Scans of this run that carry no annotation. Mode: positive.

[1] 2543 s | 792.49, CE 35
MZ	Relative
465.53	79
496.50	20
524.57	64
612.64	100
673.58	22

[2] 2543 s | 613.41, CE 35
MZ	Relative
229.24	2
247.20	5
257.34	3
265.18	14
275.22	25
293.20	17
321.23	19
339.20	11
349.29	29
367.34	6
595.37	100

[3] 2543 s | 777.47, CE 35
MZ	Relative
275.37	5
276.30	2
293.32	4
294.28	5
321.33	4
322.16	2
323.30	2
349.46	7
595.43	5
597.35	17
613.32	10
614.58	44
615.36	100
741.62	3
759.25	2

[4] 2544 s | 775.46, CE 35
MZ	Relative
264.94	5
265.55	6
275.11	4
293.01	4
295.08	3
321.03	4
349.30	5
557.34	3
595.23	17
613.30	100
738.89	2
757.38	7

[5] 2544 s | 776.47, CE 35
MZ	Relative
265.19	4
275.20	4
293.33	4
294.15	2
321.24	3
322.19	5
349.20	7
350.25	3
367.61	2
368.33	2
595.73	8
596.44	19
613.21	23
614.36	100
758.35	6

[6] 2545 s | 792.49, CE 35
MZ	Relative
263.14	54
273.39	80
292.03	24
475.24	83
556.28	100
612.27	14
673.76	66

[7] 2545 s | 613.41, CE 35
MZ	Relative
229.23	2
247.22	5
257.27	3
265.18	15
275.21	24
293.23	22
321.31	20
339.27	10
349.25	30
367.28	7
595.25	100

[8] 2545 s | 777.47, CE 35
MZ	Relative
275.30	6
276.22	5
294.30	3
322.26	2
323.21	3
349.35	4
350.14	6
351.23	8
367.38	3
368.11	4
369.42	4
595.42	12
597.40	39
613.95	35
614.73	18
615.46	100
626.37	3
759.34	5

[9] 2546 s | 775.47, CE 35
MZ	Relative
247.28	11
265.22	22
275.10	8
293.60	4
321.39	5
349.29	11
439.42	9
448.40	4
518.23	9
519.58	5
595.69	36
613.36	100
650.34	4
703.58	10
721.26	14
757.14	22
757.96	14

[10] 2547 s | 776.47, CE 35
MZ	Relative
265.31	4
271.71	3
273.68	5
275.30	7
276.25	8
293.30	17
321.37	9
322.28	5
338.85	4
349.99	8
434.49	6
455.33	6
484.07	8
518.06	3
536.49	2
596.45	26
613.18	20
614.28	100
704.40	5
758.04	10

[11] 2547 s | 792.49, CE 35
MZ	Relative
349.27	68
468.36	21
680.26	100
694.25	18

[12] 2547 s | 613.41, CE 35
MZ	Relative
229.27	2
247.23	5
257.22	3
265.21	16
275.29	28
293.32	24
321.27	22
339.24	11
349.21	37
367.22	7
595.24	100

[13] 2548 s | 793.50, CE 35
MZ	Relative
247.30	10
510.30	5
557.06	21
565.52	6
595.44	11
677.31	11
681.40	100
775.80	28

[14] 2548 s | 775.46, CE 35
MZ	Relative
275.22	16
321.26	8
322.97	12
349.10	12
472.48	20
518.26	8
563.35	11
595.34	37
613.38	100
683.14	6
757.51	11

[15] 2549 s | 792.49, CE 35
MZ	Relative
566.51	100

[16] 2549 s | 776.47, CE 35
MZ	Relative
322.38	4
349.17	8
483.13	18
499.16	3
534.46	10
536.40	13
565.29	29
578.03	8
596.31	19
613.24	57
614.41	100
633.39	8
648.39	11
650.22	7
730.59	10
758.61	44

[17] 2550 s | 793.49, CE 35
MZ	Relative
249.53	29
318.14	21
631.33	12
659.97	20
681.36	53
739.75	100
757.29	59
774.61	43

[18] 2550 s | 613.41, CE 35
MZ	Relative
201.30	2
229.22	3
247.25	5
257.21	4
265.28	16
275.21	25
293.29	22
321.19	22
339.27	10
349.19	40
367.25	6
595.24	100

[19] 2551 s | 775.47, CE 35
MZ	Relative
247.35	6
275.53	6
292.89	13
321.36	12
349.16	20
386.16	3
450.01	5
477.35	11
483.13	10
518.37	18
551.30	4
552.32	6
594.88	26
595.61	9
613.48	100
619.50	3
663.28	10
675.23	13
691.45	9
775.24	14

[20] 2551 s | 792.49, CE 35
MZ	Relative
440.33	8
465.57	100
545.46	56
567.95	52
612.30	10
673.29	33
681.09	13
694.69	62
774.25	69

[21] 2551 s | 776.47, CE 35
MZ	Relative
266.63	16
291.12	29
294.34	28
356.13	14
367.16	18
453.09	15
483.32	5
484.19	20
489.12	14
519.44	3
534.49	29
552.08	18
595.83	19
614.34	100
656.55	41
690.41	17
722.40	9
758.36	68

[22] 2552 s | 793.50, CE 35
MZ	Relative
483.48	71
569.35	50
681.38	100

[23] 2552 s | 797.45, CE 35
MZ	Relative
505.21	100
506.26	5
533.22	51
534.22	3
635.33	3

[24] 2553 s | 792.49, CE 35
MZ	Relative
465.18	9
537.94	34
613.29	100
651.11	32
709.30	6

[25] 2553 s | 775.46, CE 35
MZ	Relative
257.24	9
275.20	8
309.16	5
311.46	5
321.26	17
339.39	3
349.05	21
403.15	8
423.28	9
437.16	6
451.31	7
465.47	3
467.23	5
490.03	3
518.31	5
519.33	13
529.63	3
533.20	6
534.48	6
535.48	5
539.06	4
550.78	19
551.41	3
595.40	19
613.31	100
691.35	5
738.85	6
739.53	3

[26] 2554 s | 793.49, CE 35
MZ	Relative
355.13	15
455.14	14
467.44	23
500.23	16
519.72	11
524.36	18
526.14	14
605.34	17
613.22	14
614.05	36
677.29	16
681.54	52
743.29	52
763.34	76
775.59	100

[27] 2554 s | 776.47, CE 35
MZ	Relative
321.51	18
349.41	20
466.35	8
477.12	21
480.97	5
497.14	10
498.32	22
519.44	46
536.36	14
537.18	8
546.86	30
552.13	16
558.42	5
613.46	25
614.30	100
722.23	8
740.15	7
755.13	29
766.89	19

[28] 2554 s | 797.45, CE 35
MZ	Relative
505.23	100
506.30	3
533.21	56
534.17	2
635.39	3

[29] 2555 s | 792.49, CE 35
MZ	Relative
273.22	64
275.35	88
281.26	14
430.04	23
466.51	44
597.17	47
604.45	48
630.24	100
646.24	53
696.52	30
722.23	21
756.31	95

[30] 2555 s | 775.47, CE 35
MZ	Relative
265.29	12
275.15	18
293.08	12
321.28	32
339.36	12
349.29	23
367.33	10
465.16	13
473.07	25
483.44	6
487.29	16
497.38	15
501.33	11
518.53	9
519.31	24
536.52	11
551.25	48
552.36	11
595.27	23
613.27	100
625.53	17
631.23	13
686.36	9
703.30	6
709.32	8
731.56	9
743.46	7
757.16	15

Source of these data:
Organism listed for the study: Arabidopsis thaliana
Acquired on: LTQ-FT (Thermo Fisher Scientific)
Sample: genotype: wild-type; isolate: KDRI2022_SE20_AT0001; organism: Arabidopsis thaliana
Dataset: Arabidopsis thaliana leaf metabolite analysis for a software test
